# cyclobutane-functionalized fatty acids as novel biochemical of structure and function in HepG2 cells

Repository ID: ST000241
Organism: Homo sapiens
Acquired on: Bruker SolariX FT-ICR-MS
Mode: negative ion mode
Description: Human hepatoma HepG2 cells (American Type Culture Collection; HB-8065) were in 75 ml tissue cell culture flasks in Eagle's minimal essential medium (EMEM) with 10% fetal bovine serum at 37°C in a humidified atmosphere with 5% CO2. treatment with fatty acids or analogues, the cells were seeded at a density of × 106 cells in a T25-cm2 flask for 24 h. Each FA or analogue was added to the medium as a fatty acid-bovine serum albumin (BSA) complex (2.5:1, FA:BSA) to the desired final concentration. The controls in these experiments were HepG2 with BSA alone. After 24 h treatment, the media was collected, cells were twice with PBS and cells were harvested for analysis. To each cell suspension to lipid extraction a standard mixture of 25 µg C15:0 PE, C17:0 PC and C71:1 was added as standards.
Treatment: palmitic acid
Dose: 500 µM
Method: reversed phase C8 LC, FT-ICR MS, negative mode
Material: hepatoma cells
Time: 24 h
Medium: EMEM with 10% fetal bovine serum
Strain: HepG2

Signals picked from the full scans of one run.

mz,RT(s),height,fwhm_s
358.258,1601,1.6e5,15
1461.010,1602,1.4e6,13
1433.988,1602,6.0e5,14
716.541,1602,3.0e5,16
358.270,1602,2.4e5,16
1472.007,1602,1.7e5,15
1474.020,1603,9.5e5,23
1486.014,1603,8.0e5,15
754.522,1603,7.6e5,19
716.484,1603,5.5e5,18
1476.027,1603,4.4e5,23
1450.012,1603,3.7e5,18
810.507,1603,2.5e5,23
716.466,1603,2.3e5,18
1445.040,1603,1.5e5,23
1448.005,1604,6.9e5,20
844.631,1604,6.3e5,9
745.532,1604,4.2e5,20
872.651,1604,1.9e5,11
780.374,1605,9.4e5,8
258.858,1605,3.8e5,12
1016.694,1606,3.8e5,8
1446.044,1607,1.4e5,17
1513.041,1608,1.7e5,8
990.680,1609,8.3e5,9
780.536,1609,2.2e5,25
1034.704,1609,1.8e5,6
1513.032,1609,2.1e5,20
1174.249,1610,1.5e5,5
815.545,1610,1.4e5,43
637.577,1611,2.0e5,9
258.858,1613,4.5e5,8
854.650,1613,4.5e5,10
708.600,1614,2.0e5,10
857.589,1614,1.9e5,90
828.637,1615,5.6e5,10
678.591,1616,3.1e5,13
804.540,1617,2.3e5,22
1512.029,1617,2.2e5,34
1020.689,1618,7.2e5,9
